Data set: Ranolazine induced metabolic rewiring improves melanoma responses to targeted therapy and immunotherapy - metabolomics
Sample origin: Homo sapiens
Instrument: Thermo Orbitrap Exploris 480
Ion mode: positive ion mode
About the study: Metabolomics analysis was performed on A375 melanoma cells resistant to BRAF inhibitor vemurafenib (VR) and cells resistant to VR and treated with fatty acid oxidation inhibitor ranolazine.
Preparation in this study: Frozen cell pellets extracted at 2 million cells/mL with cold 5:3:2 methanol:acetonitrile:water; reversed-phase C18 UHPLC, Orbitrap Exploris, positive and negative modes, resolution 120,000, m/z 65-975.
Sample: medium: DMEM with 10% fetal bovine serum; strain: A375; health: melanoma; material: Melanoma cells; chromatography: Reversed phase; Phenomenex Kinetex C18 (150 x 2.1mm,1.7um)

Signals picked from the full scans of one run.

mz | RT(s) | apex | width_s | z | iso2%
777.562 | 173 | 3.9e4 | 6 | - | -
752.550 | 173 | 3.8e4 | 5 | - | -
778.538 | 173 | 3.8e4 | 7 | - | -
82.953 | 173 | 3.7e4 | 4 | - | -
369.240 | 173 | 3.7e4 | 1 | - | -
96.068 | 174 | 1.8e5 | 1 | - | -
98.071 | 174 | 1.7e5 | 1 | - | -
135.079 | 174 | 8.0e4 | 1 | - | -
213.619 | 174 | 4.9e4 | 9 | - | -
110.522 | 174 | 6.7e4 | 1 | - | -
235.132 | 174 | 1.1e5 | 6 | - | -
234.132 | 174 | 8.5e5 | 8 | 2 | -
254.645 | 174 | 2.7e5 | 8 | - | -
188.000 | 175 | 2.5e5 | 7 | - | -
572.894 | 175 | 1.1e5 | 8 | 2 | -
399.308 | 175 | 1.0e5 | 4 | 1 | -
376.176 | 175 | 8.8e4 | 11 | - | -
376.319 | 175 | 4.9e4 | 2 | - | -
350.327 | 175 | 4.6e4 | 5 | - | -
738.033 | 175 | 8.3e4 | 7 | 2 | -
423.308 | 175 | 8.2e4 | 2 | - | -
394.353 | 175 | 7.8e4 | 4 | 1 | -
438.379 | 175 | 6.6e4 | 4 | - | -
751.041 | 175 | 4.5e4 | 6 | 1 | -
382.134 | 175 | 3.8e4 | 8 | - | -
573.897 | 176 | 4.3e4 | 4 | - | -
256.264 | 177 | 3.6e5 | 3 | 1 | -
100.063 | 177 | 1.4e5 | 1 | - | -
808.583 | 177 | 6.9e5 | 21 | 1 | -
163.098 | 177 | 6.1e5 | 4 | - | -
780.552 | 177 | 4.5e5 | 15 | - | -
756.552 | 177 | 3.1e5 | 14 | - | -
768.552 | 177 | 3.0e5 | 15 | - | -
806.567 | 177 | 2.6e5 | 15 | 1 | -
125.090 | 177 | 2.2e5 | 1 | - | -
794.568 | 177 | 2.0e5 | 13 | - | -
381.131 | 177 | 1.9e5 | 9 | - | -
426.218 | 177 | 1.8e5 | 13 | - | -
175.098 | 177 | 1.5e5 | 1 | - | -
832.583 | 177 | 1.3e5 | 15 | - | -
284.331 | 177 | 1.1e5 | 14 | 1 | -
722.512 | 177 | 1.0e5 | 13 | - | -
200.093 | 177 | 9.9e4 | 1 | - | -
192.124 | 177 | 9.2e4 | 5 | - | -
686.439 | 177 | 9.1e4 | 8 | - | -
798.542 | 177 | 8.2e4 | 11 | - | -
180.124 | 177 | 7.8e4 | 4 | - | -
740.557 | 177 | 7.6e4 | 9 | 1 | -
165.077 | 177 | 6.8e4 | 4 | - | -
124.083 | 177 | 6.6e4 | 2 | - | -
775.546 | 177 | 6.1e4 | 18 | - | -
141.066 | 177 | 5.7e4 | 3 | - | -
176.093 | 177 | 5.5e4 | 3 | - | -
177.077 | 177 | 5.5e4 | 1 | - | -
508.303 | 177 | 4.9e4 | 3 | - | -
824.558 | 177 | 4.2e4 | 5 | - | -
159.067 | 177 | 4.2e4 | 4 | - | -
90.008 | 177 | 3.9e4 | 4 | - | -
128.118 | 178 | 6.7e5 | 3 | 1 | -
126.103 | 178 | 5.8e5 | 4 | - | -
97.076 | 178 | 5.1e5 | 4 | - | -
111.092 | 178 | 4.3e5 | 3 | - | -
112.087 | 178 | 4.0e5 | 4 | - | -
110.071 | 178 | 3.6e5 | 4 | - | -
153.113 | 178 | 3.4e5 | 4 | 1 | -
140.068 | 178 | 2.2e5 | 9 | - | -
167.129 | 178 | 2.1e5 | 4 | - | -
151.098 | 178 | 2.0e5 | 4 | - | -
138.103 | 178 | 1.8e5 | 4 | - | -
155.129 | 178 | 1.8e5 | 4 | - | -
140.118 | 178 | 1.4e5 | 3 | - | -
101.035 | 178 | 1.4e5 | 4 | - | -
169.145 | 178 | 1.3e5 | 4 | - | -
152.118 | 178 | 1.3e5 | 4 | - | -
109.076 | 178 | 1.0e5 | 4 | - | -
150.103 | 178 | 9.7e4 | 4 | - | -
154.134 | 178 | 9.1e4 | 4 | - | -
127.087 | 178 | 7.2e4 | 5 | - | -
196.156 | 178 | 6.8e4 | 4 | - | -
99.512 | 178 | 6.1e4 | 2 | - | -
189.113 | 178 | 6.0e4 | 4 | - | -
193.145 | 178 | 4.0e4 | 12 | - | -
171.160 | 178 | 3.7e4 | 5 | - | -
87.092 | 178 | 7.1e5 | 4 | - | -
182.985 | 178 | 3.9e5 | 21 | - | -
685.436 | 178 | 1.7e5 | 9 | - | -
96.068 | 178 | 1.7e5 | 4 | - | -
141.959 | 178 | 1.3e5 | 18 | - | -
114.103 | 178 | 1.2e5 | 4 | - | -
757.555 | 178 | 1.2e5 | 15 | - | -
227.409 | 178 | 9.7e4 | 4 | - | -
101.107 | 178 | 7.9e4 | 4 | - | -
522.376 | 178 | 6.0e4 | 2 | - | -
585.902 | 178 | 4.5e4 | 10 | - | -
790.574 | 178 | 4.0e4 | 9 | - | -
496.421 | 178 | 7.0e4 | 4 | 1 | -
540.447 | 178 | 5.3e4 | 4 | - | -
371.252 | 178 | 5.0e4 | 4 | - | -
99.092 | 178 | 1.8e5 | 4 | - | -
115.087 | 178 | 9.4e4 | 4 | - | -
501.376 | 178 | 5.3e4 | 4 | - | -
156.149 | 178 | 4.2e4 | 6 | - | -
130.134 | 178 | 3.9e4 | 5 | - | -
95.061 | 179 | 3.3e5 | 4 | - | -
122.071 | 179 | 2.6e5 | 4 | - | -
136.087 | 179 | 2.5e5 | 2 | - | -
161.082 | 179 | 2.0e5 | 2 | - | -
175.098 | 179 | 1.2e5 | 1 | - | -
100.039 | 179 | 1.1e5 | 4 | - | -
135.079 | 179 | 1.0e5 | 4 | - | -
152.082 | 179 | 9.6e4 | 1 | - | -
120.056 | 179 | 8.8e4 | 4 | - | -
138.066 | 179 | 8.7e4 | 4 | - | -
188.093 | 179 | 4.2e4 | 1 | - | -
124.051 | 179 | 3.8e4 | 3 | - | -
191.129 | 179 | 3.8e4 | 8 | - | -
362.226 | 179 | 3.7e4 | 5 | - | -
452.395 | 179 | 1.2e5 | 4 | 1 | -
177.113 | 179 | 1.2e5 | 3 | - | -
84.064 | 179 | 1.0e5 | 4 | - | -
108.056 | 179 | 5.8e4 | 2 | - | -
147.067 | 179 | 5.6e4 | 3 | - | -
134.071 | 179 | 5.4e4 | 2 | - | -
408.368 | 180 | 1.8e5 | 5 | 1 | -
457.350 | 180 | 1.5e5 | 4 | 1 | -
391.342 | 180 | 4.9e4 | 4 | - | -
413.324 | 180 | 1.9e5 | 4 | 1 | -
369.298 | 180 | 1.8e5 | 4 | 1 | -
282.279 | 182 | 6.8e5 | 4 | - | -
177.077 | 182 | 3.8e4 | 3 | - | -
376.319 | 183 | 7.7e4 | 2 | - | -
425.215 | 183 | 8.7e5 | 13 | - | -
364.342 | 183 | 1.8e5 | 4 | 1 | -
408.308 | 183 | 1.7e5 | 2 | - | -
283.282 | 183 | 1.5e5 | 3 | - | -
226.180 | 183 | 1.4e5 | 2 | - | -
228.196 | 183 | 8.6e4 | 2 | - | -
675.423 | 183 | 4.2e4 | 5 | 1 | -
748.583 | 183 | 4.6e4 | 3 | - | -
107.061 | 183 | 1.2e5 | 8 | - | -
123.079 | 184 | 6.8e5 | 1 | - | -
95.060 | 184 | 2.9e5 | 1 | - | -
96.068 | 184 | 2.2e5 | 1 | - | -
136.087 | 184 | 2.0e5 | 2 | - | -
100.063 | 184 | 1.6e5 | 1 | - | -
148.087 | 184 | 1.2e5 | 1 | - | -
135.079 | 184 | 1.1e5 | 1 | - | -
213.142 | 184 | 3.7e4 | 14 | - | -
74.096 | 184 | 2.8e5 | 6 | - | -
100.076 | 184 | 1.8e5 | 25 | - | -
110.522 | 184 | 1.4e5 | 7 | - | -
131.534 | 184 | 7.9e4 | 4 | - | -
150.128 | 184 | 4.6e4 | 11 | - | -
88.509 | 184 | 4.3e4 | 3 | - | -
144.982 | 184 | 6.8e5 | 14 | - | -
111.020 | 184 | 5.3e5 | 17 | - | -
112.018 | 184 | 2.1e5 | 7 | - | -
109.023 | 184 | 1.1e5 | 7 | - | -
186.981 | 184 | 7.0e4 | 16 | - | -
88.112 | 184 | 6.3e4 | 21 | - | -
132.531 | 184 | 4.2e4 | 2 | - | -
586.374 | 184 | 6.5e4 | 2 | - | -
139.988 | 184 | 4.6e4 | 15 | - | -
383.204 | 185 | 7.2e4 | 12 | - | -
194.115 | 185 | 4.0e4 | 16 | - | -
772.078 | 185 | 3.8e4 | 5 | - | -
241.140 | 185 | 8.5e4 | 2 | 2 | -
102.128 | 186 | 1.5e5 | 18 | - | -
112.112 | 186 | 1.3e5 | 17 | - | -
455.334 | 186 | 2.1e5 | 2 | 1 | -
109.522 | 186 | 5.5e4 | 4 | - | -
441.189 | 186 | 5.0e4 | 7 | - | -
450.379 | 186 | 8.2e4 | 4 | 1 | -
408.309 | 186 | 7.3e4 | 2 | - | -
146.980 | 187 | 3.5e5 | 18 | - | -
228.196 | 187 | 2.9e5 | 2 | 1 | -
244.191 | 187 | 1.7e5 | 2 | - | -
100.112 | 187 | 1.6e5 | 24 | - | -
226.180 | 187 | 1.6e5 | 2 | - | -
158.096 | 187 | 1.4e5 | 18 | 1 | -
209.154 | 187 | 6.3e4 | 2 | - | -
111.522 | 187 | 4.4e4 | 3 | - | -
675.544 | 187 | 3.7e4 | 4 | - | -
299.110 | 187 | 6.9e5 | 23 | 1 | -
663.366 | 187 | 6.4e5 | 3 | 1 | 6
724.528 | 187 | 5.4e5 | 18 | - | -
174.128 | 187 | 2.6e5 | 21 | - | -
247.167 | 187 | 2.4e5 | 24 | - | -
277.128 | 187 | 2.2e5 | 22 | 1 | -
625.410 | 187 | 2.1e5 | 3 | 1 | -
184.986 | 187 | 1.8e5 | 22 | - | -
170.096 | 187 | 1.4e5 | 11 | - | -
217.105 | 187 | 1.4e5 | 16 | - | -
71.933 | 187 | 1.0e5 | 3 | - | -
283.282 | 187 | 1.0e5 | 4 | - | -
152.118 | 187 | 1.0e5 | 2 | - | -
752.522 | 187 | 9.9e4 | 3 | 1 | -
683.463 | 187 | 9.4e4 | 4 | 1 | -
711.495 | 187 | 8.4e4 | 4 | 1 | -
78.273 | 187 | 8.3e4 | 3 | - | -
